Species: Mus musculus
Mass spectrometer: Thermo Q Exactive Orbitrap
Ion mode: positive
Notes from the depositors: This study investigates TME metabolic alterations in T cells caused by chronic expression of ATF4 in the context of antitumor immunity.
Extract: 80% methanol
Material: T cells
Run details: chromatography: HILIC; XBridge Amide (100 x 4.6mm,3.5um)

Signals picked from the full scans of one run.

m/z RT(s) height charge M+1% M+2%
271.1904 210 4.1e4 - - -
423.2950 210 3.7e4 - - -
164.0739 211 2.7e5 - - -
297.2422 211 1.1e5 - - -
738.5254 211 9.4e4 - - -
382.2434 211 8.5e4 - - -
690.5053 211 6.9e4 - - -
264.1594 211 6.6e4 - - -
132.0857 211 6.3e4 - - -
285.2059 211 5.4e4 - - -
276.1806 211 5.4e4 - - -
188.1394 211 3.6e4 - - -
288.2895 213 3.6e5 - - -
132.1070 213 2.7e5 - - -
868.5505 213 1.3e5 1 48 -
132.0843 213 7.8e4 - - -
132.1133 213 4.9e4 - - -
225.1233 213 4.6e4 - - -
468.1911 215 5.7e5 1 20 -
457.1255 215 4.9e5 - - -
283.1174 215 4.0e5 - - -
434.7795 215 2.7e5 2 50 -
451.1641 215 2.2e5 - - -
664.4905 215 1.6e5 - - -
230.1749 215 1.3e5 - - -
118.0907 215 5.6e4 - - -
75.0553 215 5.2e4 - - -
234.9171 215 5.0e4 - - -
117.0740 215 4.4e4 - - -
858.5984 217 2.6e5 - - -
856.5826 217 1.8e5 1 53 -
692.5209 217 1.6e5 - - -
138.9384 217 7.6e4 - - -
323.1617 217 7.3e4 - - -
649.6312 217 4.6e4 - - -
161.1073 217 4.4e4 - - -
237.1696 218 2.6e5 - - -
830.5686 218 2.2e5 1 62 -
818.6040 218 2.1e5 - - -
860.6138 218 2.1e5 1 52 -
666.5051 218 1.1e5 - - -
61.0399 218 1.1e5 - - -
383.7639 218 9.5e4 - - -
332.2792 218 6.3e4 - - -
213.1597 218 6.1e4 - - -
265.1434 220 4.2e5 - - -
196.0969 220 3.7e5 - - -
766.5721 220 3.7e5 1 48 -
820.6194 220 3.5e5 1 38 -
804.5522 220 3.3e5 - - -
372.3466 220 2.4e5 - - -
864.6459 220 2.0e5 - - -
810.6776 220 1.9e5 - - -
302.2323 220 1.7e5 - - -
862.6286 220 1.3e5 - - -
231.0992 220 1.2e5 - - -
315.2525 220 9.3e4 - - -
824.5547 222 4.4e5 - - -
776.5567 222 4.3e5 - - -
84.5065 222 3.4e5 - - -
822.6339 222 3.0e5 1 42 -
774.5417 222 2.5e5 - - -
742.5719 222 2.4e5 - - -
796.5819 222 2.0e5 - - -
198.0526 222 1.9e5 - - -
398.4351 222 1.1e5 - - -
90.0645 222 9.4e4 - - -
87.5106 223 5.5e5 - - -
84.2831 223 5.1e5 - - -
754.5351 223 4.9e5 1 45 -
800.6137 223 4.2e5 1 45 -
84.3960 223 4.0e5 - - -
221.1495 223 3.6e5 - - -
87.5091 223 2.6e5 - - -
796.5239 223 2.6e5 1 39 -
778.5710 223 2.5e5 1 51 -
790.5373 223 2.3e5 - - -
716.5574 223 2.2e5 1 67 -
84.3947 223 2.0e5 - - -
824.6499 223 1.9e5 - - -
798.5969 223 1.6e5 - - -
771.5695 223 1.4e5 - - -
826.5657 223 8.4e4 - - -
84.6185 225 5.7e5 - - -
798.5386 225 5.6e5 1 57 -
82.9552 225 4.5e5 - - -
272.1857 225 3.1e5 - - -
84.7314 225 2.6e5 - - -
82.9540 225 2.1e5 - - -
190.1444 225 1.7e5 - - -
79.8405 225 1.7e5 - - -
87.7340 225 1.3e5 - - -
83.0655 225 1.1e5 - - -
79.8388 225 8.1e4 - - -
82.9516 225 7.7e4 - - -
81.6179 227 4.2e5 - - -
87.6231 227 3.9e5 - - -
156.1383 227 3.8e5 - - -
792.5520 227 3.5e5 1 64 -
770.5080 227 3.4e5 1 43 -
81.5040 227 3.4e5 - - -
690.5421 227 3.0e5 - - -
728.5209 227 9.9e4 - - -
85.3945 227 4.8e4 - - -
690.5054 228 5.1e5 - - -
676.4893 228 4.8e5 - - -
742.5357 228 3.4e5 - - -
674.5102 228 3.3e5 - - -
78.5022 228 3.2e5 - - -
794.5668 228 3.2e5 1 38 -
728.5567 228 3.1e5 - - -
700.5264 228 2.8e5 - - -
702.5061 228 2.6e5 - - -
78.2793 228 2.1e5 - - -
703.5098 228 1.9e5 - - -
804.6083 228 1.9e5 - - -
87.6213 228 1.7e5 - - -
81.6162 228 1.7e5 - - -
384.3837 228 1.6e5 - - -
780.5872 228 1.4e5 - - -
800.6494 228 1.4e5 - - -
776.5799 230 5.1e5 1 36 -
816.6436 230 3.8e5 1 61 -
730.5723 230 2.1e5 - - -
842.6600 230 1.5e5 - - -
508.3038 232 5.6e5 1 20 -
476.4073 232 5.4e5 - - -
360.3624 232 5.2e5 - - -
502.2931 232 5.1e5 - - -
497.2360 232 5.1e5 - - -
468.3085 232 5.0e5 - - -
813.6815 232 4.9e5 1 46 -
762.5288 232 4.9e5 1 41 -
541.2624 232 4.7e5 - - -
517.3309 232 4.7e5 - - -
258.2428 232 4.5e5 - - -
316.1752 232 4.5e5 - - -
508.3766 232 4.4e5 - - -
300.2896 232 4.4e5 - - -
663.5277 232 4.3e5 1 53 -
565.4549 232 4.3e5 - - -
365.1568 232 4.3e5 - - -
299.1489 232 4.2e5 - - -
298.3102 232 4.0e5 - - -
701.5557 232 3.8e5 - - -
604.5265 232 3.3e5 - - -
414.2155 232 3.3e5 - - -
554.2872 232 3.2e5 - - -
665.5063 232 3.2e5 - - -
590.5113 232 3.1e5 - - -
480.3088 232 3.1e5 - - -
343.2951 232 3.0e5 - - -
482.3243 232 3.0e5 - - -
585.2887 232 2.9e5 - - -
881.5924 232 2.9e5 1 65 -
434.1810 232 2.8e5 - - -
558.3189 232 2.5e5 - - -
608.3857 232 2.3e5 - - -
544.3402 232 2.2e5 - - -
438.2980 232 2.2e5 - - -
811.6667 232 2.1e5 - - -
242.2843 232 2.1e5 - - -
840.5711 232 2.1e5 1 65 -
454.2929 232 2.0e5 - - -
731.6055 232 2.0e5 - - -
652.4101 232 2.0e5 - - -
367.3107 232 1.9e5 - - -
814.5575 232 1.9e5 - - -
337.1046 232 1.9e5 - - -
300.3261 232 1.8e5 - - -
327.3814 232 1.8e5 - - -
526.2933 232 1.8e5 - - -
312.3261 232 1.7e5 - - -
338.1419 232 1.7e5 - - -
852.5570 232 1.7e5 - - -
233.1172 232 1.7e5 - - -
282.3156 232 1.6e5 - - -
313.3211 232 1.6e5 - - -
787.6644 232 1.5e5 - - -
202.2165 232 1.5e5 - - -
344.3158 232 1.5e5 - - -
466.4735 232 1.5e5 - - -
480.2721 232 1.5e5 - - -
556.3034 232 1.4e5 - - -
588.5333 232 1.4e5 - - -
649.5132 232 1.3e5 - - -
876.5572 232 1.2e5 - - -
878.5713 232 1.0e5 - - -
300.2014 233 4.4e5 - - -
618.3599 233 2.4e5 - - -
675.5416 233 2.2e5 - - -
731.5754 235 9.7e4 - - -
132.1067 237 2.7e5 - - -
206.0774 237 1.4e5 - - -
812.6961 237 1.4e5 - - -
241.0494 237 9.4e4 - - -
212.1491 238 1.6e5 - - -
187.1441 238 8.3e4 - - -
648.6279 238 8.2e4 - - -
305.1569 238 7.8e4 - - -
175.0865 238 6.0e4 - - -
87.5102 238 5.1e4 - - -
159.1128 240 4.5e5 - - -
132.0968 240 2.9e5 - - -
132.1189 240 8.9e4 - - -
737.5794 240 4.4e4 - - -
650.6437 242 1.7e5 1 44 -
837.6166 242 8.3e4 - - -
771.5105 242 8.0e4 - - -
818.6376 242 6.7e4 - - -
680.4789 242 6.1e4 - - -
835.6027 242 5.9e4 - - -
749.5273 242 5.7e4 - - -
283.1752 242 5.1e4 - - -
73.0841 242 4.8e4 - - -
789.5437 242 4.5e4 - - -
797.5863 242 4.0e4 - - -
760.5099 243 8.3e4 - - -
121.0840 243 6.9e4 - - -
200.0231 243 6.6e4 - - -
279.0931 243 5.0e4 - - -
870.6914 245 7.3e4 - - -
778.5707 245 6.2e4 - - -
764.5217 245 5.9e4 - - -
755.5369 245 5.8e4 - - -
797.6215 245 5.6e4 - - -
843.6633 245 4.7e4 - - -
231.1124 245 4.5e4 - - -
883.6061 245 3.9e4 - - -
274.1648 247 4.1e4 - - -
132.0970 248 3.4e5 - - -
256.1753 248 3.0e5 - - -
239.1488 248 1.7e5 - - -
772.5219 248 9.3e4 1 42 -
84.0573 248 6.0e4 - - -
203.2230 248 3.9e4 - - -
298.0965 250 5.6e5 - - -
134.1085 250 1.1e5 - - -
748.5243 250 1.1e5 - - -
826.5699 250 1.1e5 1 61 -
261.1308 250 9.5e4 - - -
132.0911 250 7.2e4 - - -
123.9408 250 6.5e4 - - -
800.5442 250 6.3e4 - - -
855.5762 250 5.1e4 - - -
349.1831 250 5.0e4 - - -
301.2048 250 4.2e4 - - -
749.5829 250 4.0e4 - - -
198.1487 250 3.0e4 - - -
277.1045 252 2.5e5 - - -
206.1385 252 1.2e5 - - -
824.5552 252 9.9e4 1 69 -
87.6231 252 8.7e4 - - -
129.1386 252 6.8e4 - - -
225.0720 252 6.8e4 - - -
794.5671 252 6.2e4 - - -
67.0292 252 6.1e4 - - -
776.5552 252 6.0e4 - - -
767.5383 252 6.0e4 - - -
87.7344 252 4.4e4 - - -
77.0709 252 3.8e4 - - -
803.6699 252 3.6e4 - - -
147.1683 253 9.1e4 - - -
171.0763 253 5.0e4 - - -
810.6793 253 4.8e4 - - -
727.5452 253 3.2e4 - - -
150.0758 255 5.9e4 - - -
144.0805 255 3.4e4 - - -
164.0819 255 2.8e4 - - -
815.6946 257 5.3e4 - - -
622.6481 257 5.1e4 - - -
784.5568 257 5.0e4 - - -
395.4102 257 3.6e4 - - -
195.1226 258 3.1e5 - - -
139.9145 258 1.0e5 - - -
199.1439 258 7.7e4 - - -
216.1592 258 7.2e4 - - -
245.1857 258 4.7e4 - - -
871.6944 258 4.1e4 - - -
704.5511 258 3.9e4 - - -
192.1593 260 1.7e5 - - -
173.1647 260 8.1e4 - - -
118.0818 260 7.0e4 - - -
61.0286 260 3.3e4 - - -
168.1229 262 1.1e5 - - -
187.1262 262 1.0e5 - - -
198.2090 262 9.2e4 - - -
496.5447 262 4.8e4 - - -
624.6636 262 3.8e4 - - -
278.1077 262 3.5e4 - - -
252.1309 262 2.5e4 - - -
151.0963 263 1.4e5 - - -
184.1807 263 2.4e4 - - -
132.0844 265 1.0e5 - - -
132.1193 265 8.2e4 - - -
132.0609 267 3.7e4 - - -
217.1044 269 1.2e5 - - -
151.1228 269 3.0e4 - - -
342.1806 269 2.1e4 - - -
233.0783 270 2.1e5 - - -
434.3116 270 1.3e5 1 24 -
445.2325 270 7.3e4 - - -
280.9585 270 5.5e4 - - -
184.1079 270 5.4e4 - - -
166.0789 270 4.5e4 - - -
296.9323 270 3.0e4 - - -
873.7092 270 2.7e4 - - -
198.9556 272 2.5e5 - - -
524.5761 272 2.2e5 1 33 -
182.9817 272 1.8e5 - - -
189.0522 272 1.5e5 - - -
166.9505 272 4.8e4 - - -
200.9537 272 4.1e4 - - -
79.0212 272 2.9e4 - - -
167.0077 274 4.4e4 - - -
264.9846 275 3.6e4 - - -
156.0420 277 3.8e4 - - -
104.1069 279 1.4e5 - - -
173.0783 279 7.7e4 - - -
732.5837 279 3.0e4 - - -
143.1177 279 2.2e4 - - -
592.6375 279 2.1e4 - - -
122.0634 279 2.0e4 - - -
237.9788 279 2.0e4 - - -
164.0818 279 1.8e4 - - -
112.0869 281 8.1e4 - - -
138.1022 281 6.5e4 - - -
158.8430 282 3.0e4 - - -
473.2641 282 2.5e4 - - -
186.1123 282 2.0e4 - - -
135.0844 282 2.0e4 - - -
180.1017 282 1.9e4 - - -
226.1547 284 7.0e4 - - -
188.1391 284 3.2e4 - - -
541.3476 284 3.0e4 - - -
166.0935 284 3.0e4 - - -
134.0710 284 2.1e4 - - -
215.1024 284 1.9e4 - - -
552.6074 286 2.5e5 1 44 -
236.1219 286 6.9e4 - - -
425.1355 286 5.4e4 - - -
251.1499 286 4.5e4 - - -
126.0659 286 4.0e4 - - -
654.3304 286 3.9e4 - - -
212.1391 286 3.0e4 - - -
82.0417 286 3.0e4 - - -
240.1340 286 2.4e4 - - -
121.0687 286 2.3e4 - - -
365.3000 286 2.3e4 - - -
300.9459 286 2.1e4 - - -
85.0841 286 2.0e4 - - -
231.1238 287 4.2e4 - - -
156.8451 287 2.7e4 - - -
183.1491 287 2.4e4 - - -
175.1310 287 2.2e4 - - -
115.1229 287 1.9e4 - - -
207.0875 289 5.5e4 - - -
131.1293 291 8.4e4 - - -
128.0818 291 7.4e4 - - -
191.1540 291 4.0e4 - - -
170.1286 291 3.0e4 - - -
93.0447 291 2.3e4 - - -
229.1178 291 2.1e4 - - -
136.0866 291 2.1e4 - - -
236.1391 291 2.1e4 - - -
180.1130 291 1.9e4 - - -
414.2146 292 5.5e5 1 22 7
398.2406 292 1.3e5 - - -
395.2915 292 7.3e4 - - -
146.0601 292 5.8e4 - - -
580.4060 292 3.1e4 - - -
707.5383 292 3.0e4 - - -
146.1174 292 2.2e4 - - -
196.1331 292 2.1e4 - - -
259.1762 294 7.6e4 - - -
181.1081 294 4.1e4 - - -
758.6019 294 3.5e4 - - -
195.0763 294 3.3e4 - - -
233.1281 294 2.9e4 - - -
836.5391 294 2.7e4 - - -
200.1392 294 2.6e4 - - -
144.1493 294 2.5e4 - - -
138.0546 294 2.1e4 - - -
118.0823 296 7.4e4 - - -
393.1457 296 4.1e4 - - -
326.3776 296 4.0e4 - - -
102.0662 296 3.7e4 - - -
432.1318 296 3.6e4 - - -
173.1396 296 2.1e4 - - -
136.0215 296 1.9e4 - - -
123.0791 298 4.9e4 - - -
289.1865 298 3.9e4 - - -
252.1088 298 3.2e4 - - -
193.1446 298 2.1e4 - - -
393.1938 299 3.5e4 - - -
256.2995 301 7.1e4 - - -
192.1017 301 3.2e4 - - -
787.6649 303 2.6e4 - - -
431.1283 304 1.5e5 - - -
138.0661 304 6.6e4 - - -
